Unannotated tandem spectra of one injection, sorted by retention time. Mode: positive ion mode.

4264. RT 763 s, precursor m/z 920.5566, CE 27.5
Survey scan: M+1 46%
86.0966 (18), 91.9507 (61), 92.9338 (11), 146.9825 (100), 269.2307 (13), 579.5367 (18), 601.5188 (31), 605.6046 (15), 725.5086 (28), 779.4362 (14), 779.5782 (18), 784.5770 (29)

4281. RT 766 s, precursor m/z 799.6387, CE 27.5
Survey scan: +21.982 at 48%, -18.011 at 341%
86.0968 (4), 91.9516 (4), 184.0739 (100), 185.0775 (14)

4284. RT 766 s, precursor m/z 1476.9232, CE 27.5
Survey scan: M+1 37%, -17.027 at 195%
113.1071 (23), 124.0213 (26), 146.9817 (30), 186.0767 (50), 187.0810 (27), 204.0871 (100), 205.0900 (32), 264.2697 (50), 265.2735 (30), 634.5554 (34)

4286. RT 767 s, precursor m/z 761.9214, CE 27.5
86.0967 (4), 184.0740 (100), 185.0776 (10), 186.0784 (3)

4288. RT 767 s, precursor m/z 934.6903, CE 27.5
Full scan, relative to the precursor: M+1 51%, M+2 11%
77.1128 (6), 81.0703 (9), 81.9105 (9), 91.9483 (17), 91.9542 (16), 146.9824 (15), 219.1755 (23), 454.9222 (9), 520.8287 (9), 575.5059 (100), 693.6421 (10), 798.5394 (34)

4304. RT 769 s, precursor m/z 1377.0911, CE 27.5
146.9822 (100), 511.2118 (13), 601.5135 (32), 602.5228 (17), 725.5084 (27), 726.5099 (20), 785.5870 (34)

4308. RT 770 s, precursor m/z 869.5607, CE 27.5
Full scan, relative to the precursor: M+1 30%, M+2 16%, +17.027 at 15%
69.9175 (14), 85.9285 (20), 86.0967 (33), 91.9513 (84), 133.1785 (17), 146.9824 (100), 167.1048 (18), 197.8215 (17), 352.7054 (20), 466.2672 (18), 601.5159 (35), 628.5347 (26), 653.1255 (19), 752.5237 (30), 811.6017 (24)

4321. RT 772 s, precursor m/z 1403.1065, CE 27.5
107.9150 (5), 146.9823 (100), 169.0685 (4), 188.0094 (6), 197.0680 (5), 579.5353 (11), 580.5373 (7), 601.5169 (19), 602.5195 (17), 605.5500 (9), 606.5521 (9), 627.5369 (29), 628.5402 (24), 725.5095 (14), 726.5109 (19), 751.5219 (16), 752.5282 (14), 784.5816 (16), 785.5828 (12), 810.5922 (12), 811.5978 (12), 1057.8430 (6)

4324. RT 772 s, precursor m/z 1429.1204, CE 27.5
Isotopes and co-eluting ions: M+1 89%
146.9822 (100), 188.0092 (2), 467.2535 (4), 605.5524 (42), 627.4291 (3), 627.5341 (99), 751.5275 (58), 810.5991 (47)

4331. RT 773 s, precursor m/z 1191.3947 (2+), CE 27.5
205.2654 (9), 272.4444 (11), 317.6295 (12), 401.1111 (12), 468.7335 (13), 579.5359 (23), 601.4229 (15), 601.5121 (56), 605.5558 (35), 627.5344 (94), 628.5378 (33), 725.5114 (45), 726.5174 (14), 751.5239 (100), 752.5293 (15), 784.5873 (53), 785.5936 (26), 810.6039 (87), 811.5954 (56), 825.2959 (15), 1085.6544 (18), 1107.5597 (17), 1227.1870 (15), 2093.5664 (16)

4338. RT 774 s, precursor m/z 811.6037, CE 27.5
86.0967 (6), 146.9821 (6), 184.0740 (100), 628.5366 (2)

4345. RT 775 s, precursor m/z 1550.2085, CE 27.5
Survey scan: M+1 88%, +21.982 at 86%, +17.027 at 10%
184.0740 (100), 198.0880 (2), 762.6068 (3), 788.6183 (4), 1523.0746 (2)

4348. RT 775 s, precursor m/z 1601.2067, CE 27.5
124.9995 (3), 146.9821 (12), 184.0739 (100), 185.0774 (10), 198.0889 (3), 606.5596 (3), 627.5336 (6), 628.5369 (7), 629.5410 (5), 751.5275 (3), 752.5289 (4), 753.5399 (3), 811.6045 (5), 812.6091 (4)

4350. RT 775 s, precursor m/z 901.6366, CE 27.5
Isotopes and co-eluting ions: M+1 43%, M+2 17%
86.0638 (3), 86.0966 (22), 91.9480 (5), 91.9545 (7), 146.9824 (12), 610.5929 (4), 616.0331 (2), 650.5871 (100), 774.5799 (51), 833.6574 (13)

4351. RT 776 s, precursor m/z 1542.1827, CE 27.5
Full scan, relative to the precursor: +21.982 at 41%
125.0006 (4), 146.9819 (2), 168.8980 (2), 184.0739 (100), 391.4688 (2), 788.6113 (3), 930.9700 (2), 1143.0740 (2)

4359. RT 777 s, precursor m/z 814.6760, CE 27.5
86.0967 (4), 184.0740 (100), 185.0775 (7), 186.0784 (5)

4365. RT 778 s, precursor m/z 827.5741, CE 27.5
86.0967 (6), 91.9507 (5), 162.9563 (7), 184.0740 (100), 185.0775 (10)

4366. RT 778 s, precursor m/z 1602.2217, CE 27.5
124.9996 (4), 146.9826 (7), 184.0739 (100), 185.0774 (11), 605.5466 (2), 627.5316 (3), 628.5441 (3), 629.5402 (3), 630.5490 (2), 650.5819 (4), 752.5365 (3), 753.5351 (2), 810.6025 (2)

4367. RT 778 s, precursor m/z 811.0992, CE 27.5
71.0856 (2), 81.0698 (2), 86.0967 (26), 91.9516 (7), 95.0858 (3), 146.9822 (85), 184.0739 (100), 467.2536 (3), 605.5519 (17), 606.5530 (2), 627.5352 (26), 628.5384 (3), 751.5278 (6)

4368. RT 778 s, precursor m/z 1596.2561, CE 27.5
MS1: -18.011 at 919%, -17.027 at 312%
115.2424 (10), 132.9774 (12), 136.6146 (13), 146.9818 (57), 156.2225 (11), 184.0736 (63), 236.2138 (16), 426.5736 (18), 435.2931 (19), 464.6276 (19), 627.5380 (29), 628.5273 (20), 650.5851 (100), 651.5917 (51), 764.1257 (20), 774.5781 (32), 775.5817 (37), 834.6665 (25), 1296.3633 (27)

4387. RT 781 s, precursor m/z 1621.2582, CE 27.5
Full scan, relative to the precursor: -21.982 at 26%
146.9823 (37), 184.0739 (36), 198.0894 (5), 463.9027 (2), 513.5020 (2), 605.5527 (9), 606.5577 (7), 627.5349 (26), 628.5369 (16), 650.5864 (100), 651.5903 (62), 751.5281 (16), 752.5320 (9), 774.5797 (47), 775.5844 (40), 810.2863 (2), 810.6033 (16), 811.6063 (10), 833.6548 (16), 834.6533 (11), 943.3241 (2), 1429.4800 (3), 1583.9996 (2)

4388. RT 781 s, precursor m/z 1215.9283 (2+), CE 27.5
198.0891 (5), 208.8911 (3), 220.5213 (3), 231.1302 (3), 246.9319 (3), 403.2359 (4), 471.9609 (4), 510.0619 (4), 551.1172 (4), 605.5540 (14), 606.5556 (6), 627.5339 (76), 628.5331 (20), 650.5870 (100), 650.6904 (7), 651.5907 (41), 733.3611 (4), 751.5281 (57), 752.5308 (23), 774.5803 (70), 775.5842 (27), 810.6011 (72), 811.6023 (28), 833.6522 (39), 834.6594 (13), 1626.1349 (4), 1756.1000 (5)

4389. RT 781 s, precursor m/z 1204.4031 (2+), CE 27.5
184.0740 (3), 195.8080 (3), 198.0891 (5), 209.2190 (3), 278.1054 (4), 278.7630 (4), 295.3954 (4), 467.2557 (6), 605.5520 (33), 606.5547 (8), 627.5346 (100), 628.5376 (24), 651.5928 (5), 751.5260 (63), 752.5359 (20), 810.6011 (91), 811.6060 (35), 967.8220 (6), 1787.1783 (7)

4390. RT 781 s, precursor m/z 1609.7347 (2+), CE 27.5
243.1167 (8), 354.5169 (8), 436.7758 (9), 481.1400 (8), 483.9460 (9), 605.5524 (17), 627.5344 (58), 628.5328 (28), 650.5905 (57), 651.5895 (23), 700.8047 (10), 751.5248 (62), 774.5759 (67), 775.5872 (21), 798.7939 (11), 810.6016 (100), 811.6125 (25), 833.6567 (47), 834.6569 (19), 1426.5370 (11), 3051.4919 (14)

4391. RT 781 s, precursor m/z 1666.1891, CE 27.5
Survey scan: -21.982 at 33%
140.1216 (8), 146.9823 (100), 173.2260 (10), 200.1298 (11), 224.9642 (9), 605.5538 (33), 606.5629 (16), 627.5333 (98), 628.5400 (46), 650.5875 (65), 651.5885 (22), 751.5236 (70), 752.5333 (32), 774.5852 (50), 810.6010 (76), 811.6085 (51)

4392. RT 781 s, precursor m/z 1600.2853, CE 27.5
125.0001 (3), 146.9822 (18), 184.0739 (100), 185.0776 (5), 198.0895 (3), 605.5524 (5), 606.5540 (5), 607.5625 (2), 627.5345 (13), 628.5383 (12), 629.5433 (6), 751.5274 (6), 752.5293 (11), 753.5376 (5), 810.6053 (6), 811.6041 (9), 812.6052 (4)

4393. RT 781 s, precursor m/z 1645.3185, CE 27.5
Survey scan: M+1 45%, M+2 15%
146.9821 (16), 198.0898 (4), 217.3086 (3), 307.9114 (3), 343.7683 (3), 355.2704 (3), 370.9593 (3), 627.5383 (12), 628.5378 (5), 650.5862 (100), 650.6907 (4), 651.5918 (51), 751.5275 (6), 774.5776 (53), 774.7059 (5), 775.5851 (32), 779.3405 (4), 809.1181 (4), 810.6028 (6), 811.6151 (6), 833.6528 (19), 834.6486 (17), 1270.0687 (4), 1293.3510 (4), 1304.4418 (5)

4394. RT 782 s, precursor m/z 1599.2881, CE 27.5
124.9998 (3), 146.9822 (35), 184.0739 (100), 198.0897 (6), 467.2548 (2), 605.5508 (12), 606.5555 (10), 627.5341 (34), 628.5367 (26), 751.5270 (20), 752.5306 (16), 788.6235 (3), 810.6014 (20), 811.6042 (19)

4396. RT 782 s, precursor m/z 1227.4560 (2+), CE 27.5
229.7896 (2), 265.1528 (3), 355.5820 (3), 406.7272 (3), 627.5370 (15), 628.5374 (6), 650.5873 (100), 651.5897 (32), 702.5023 (3), 751.5262 (14), 774.5799 (80), 775.5793 (22), 810.6025 (19), 811.6022 (4), 833.6558 (39), 834.6633 (14), 902.2281 (4), 937.6738 (4), 1079.8394 (3), 1977.2220 (4)

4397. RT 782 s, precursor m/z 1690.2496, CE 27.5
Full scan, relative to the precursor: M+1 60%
146.3288 (14), 146.9818 (25), 231.8792 (16), 375.3992 (16), 432.5287 (20), 547.7770 (18), 627.5349 (47), 628.5367 (31), 650.5834 (100), 651.5909 (63), 751.5284 (32), 752.5373 (20), 774.5748 (92), 775.5855 (65), 810.6066 (33), 833.6550 (56), 834.6630 (35)

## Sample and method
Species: Mus musculus
Mass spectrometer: Thermo Q Exactive Orbitrap
Material: blood plasma
Treatment: dimethyl fumarate
Medium: control diet
This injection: diet: ctrl; sample source: Plasma
Title: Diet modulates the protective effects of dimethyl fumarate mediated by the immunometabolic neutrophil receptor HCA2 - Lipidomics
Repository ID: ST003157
